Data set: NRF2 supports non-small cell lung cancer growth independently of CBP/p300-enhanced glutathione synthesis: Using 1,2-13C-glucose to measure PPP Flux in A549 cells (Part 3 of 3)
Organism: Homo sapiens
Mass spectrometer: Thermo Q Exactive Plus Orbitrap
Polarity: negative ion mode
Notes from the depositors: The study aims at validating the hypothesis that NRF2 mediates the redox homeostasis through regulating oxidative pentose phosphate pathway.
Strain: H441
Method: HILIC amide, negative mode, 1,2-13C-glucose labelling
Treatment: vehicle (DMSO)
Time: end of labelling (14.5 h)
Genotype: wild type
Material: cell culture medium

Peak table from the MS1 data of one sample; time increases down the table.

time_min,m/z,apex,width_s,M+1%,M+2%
6.97,61.987,1.8e7,2,-,-
6.97,60.016,1.3e7,1,-,-
6.99,61.017,4.9e6,1,-,-
6.99,119.034,2.6e6,2,-,-
7.00,61.987,1.8e7,2,-,-
7.02,117.928,1.9e6,2,-,-
7.03,135.944,2.7e6,3,-,-
7.04,61.017,5.2e6,1,-,-
7.05,60.016,1.4e7,6,-,-
7.05,135.944,2.6e6,1,-,-
7.07,135.944,2.8e6,2,-,-
7.07,119.034,2.6e6,1,-,-
7.07,94.979,1.6e6,5,-,-
7.07,61.987,1.8e7,3,-,-
7.09,61.017,5.3e6,2,-,-
7.09,61.987,1.8e7,2,-,-
7.12,60.016,1.4e7,6,-,-
7.14,61.987,1.8e7,7,-,-
7.15,135.944,3.0e6,8,-,-
7.19,94.979,1.6e6,4,-,-
7.21,119.034,2.7e6,3,-,-
7.21,94.979,1.6e6,2,-,-
7.25,61.017,5.0e6,2,-,-
7.25,94.979,1.7e6,2,-,-
7.26,61.987,1.9e7,5,-,-
7.26,60.016,1.4e7,3,-,-
7.27,60.016,1.2e7,1,-,-
7.27,61.017,5.5e6,3,-,-
7.27,135.944,2.9e6,1,-,-
7.30,61.987,1.8e7,1,-,-
7.30,135.944,2.8e6,2,-,-
7.30,119.034,2.8e6,1,-,-
7.30,94.979,1.6e6,3,-,-
7.30,61.017,5.0e6,2,-,-
7.31,60.016,1.3e7,2,1,-
7.31,61.987,1.9e7,2,-,-
7.31,135.944,3.1e6,1,-,-
7.31,119.034,2.6e6,1,-,-
7.35,135.944,2.8e6,1,-,-
7.35,117.927,2.5e6,24,-,-
